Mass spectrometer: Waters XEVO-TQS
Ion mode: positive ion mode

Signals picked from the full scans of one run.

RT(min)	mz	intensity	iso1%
1.87	338.023	6.1e6	-
1.87	313.125	6.0e6	-
1.87	170.842	4.5e6	-
1.87	125.974	4.2e6	-
1.92	330.727	7.2e6	-
1.92	312.805	6.5e6	-
1.92	295.012	6.3e6	-
1.92	294.884	6.2e6	-
1.92	313.701	6.1e6	-
1.92	154.648	5.8e6	-
1.92	148.696	5.8e6	-
1.92	294.756	5.7e6	-
1.92	190.875	5.6e6	-
1.92	216.861	5.1e6	-
1.92	350.952	5.0e6	-
1.92	279.906	5.0e6	-
1.92	350.248	4.6e6	-
1.97	312.741	6.9e6	-
1.97	313.189	6.3e6	-
1.97	415.021	6.2e6	-
1.97	312.485	5.2e6	-
1.97	349.544	5.2e6	-
1.97	349.608	5.0e6	-
1.97	314.213	5.0e6	-
1.97	280.098	5.0e6	-
1.97	338.279	4.9e6	-
1.97	294.692	4.7e6	-
1.97	247.200	4.2e6	-
2.02	315.045	7.1e6	-
2.02	350.184	6.8e6	-
2.02	349.736	6.6e6	-
2.02	313.253	6.4e6	-
2.02	260.833	6.3e6	-
2.02	154.712	6.3e6	-
2.02	350.120	6.2e6	-
2.02	149.144	6.2e6	-
2.02	414.701	6.0e6	-
2.02	312.677	5.9e6	-
2.02	148.568	5.8e6	-
2.02	360.937	5.7e6	-
2.02	279.970	5.6e6	-
2.02	313.829	5.2e6	-
2.02	155.224	5.0e6	-
2.02	166.169	4.6e6	-
2.08	314.725	7.8e6	-
2.08	336.551	7.5e6	-
2.08	349.800	7.3e6	-
2.08	330.598	7.0e6	-
2.08	363.689	6.6e6	-
2.08	331.174	6.6e6	-
2.08	154.968	6.6e6	-
2.08	337.831	6.5e6	-
2.08	198.748	6.4e6	-
2.08	247.072	6.3e6	-
2.08	154.840	6.2e6	-
2.08	261.089	5.9e6	-
2.08	352.040	5.4e6	-
2.08	166.041	5.3e6	-
2.08	295.076	4.9e6	-
2.08	246.624	4.8e6	-
2.08	351.080	4.7e6	-
2.13	315.173	7.8e6	-
2.13	315.109	7.6e6	-
2.13	330.919	7.4e6	-
2.13	314.661	7.2e6	-
2.13	374.954	7.1e6	-
2.13	364.137	6.6e6	-
2.13	336.487	6.5e6	-
2.13	435.055	6.5e6	-
2.13	346.984	6.3e6	-
2.13	416.941	6.2e6	-
2.13	407.981	6.1e6	-
2.13	330.022	6.1e6	-
2.13	315.237	6.1e6	-
2.13	230.814	6.0e6	-
2.13	260.961	6.0e6	-
2.13	314.597	6.0e6	-
2.13	360.809	5.9e6	-
2.13	158.233	5.9e6	-
2.13	286.691	5.8e6	-
2.13	337.319	5.7e6	-
2.13	385.131	5.6e6	-
2.13	314.021	5.6e6	-
2.13	329.958	5.6e6	-
2.13	407.917	5.5e6	-
2.13	291.043	5.3e6	-
2.13	350.760	5.3e6	-
2.13	385.195	5.0e6	-
2.13	302.116	4.9e6	-
2.13	165.785	4.6e6	-
2.13	191.131	4.5e6	-
2.18	330.662	7.5e6	-
2.18	314.789	7.4e6	-
2.18	374.890	7.2e6	-
2.18	286.947	7.2e6	-
2.18	158.169	7.2e6	-
2.18	287.843	7.1e6	-
2.18	138.647	7.1e6	-
2.18	314.853	6.7e6	-
2.18	265.249	6.7e6	-
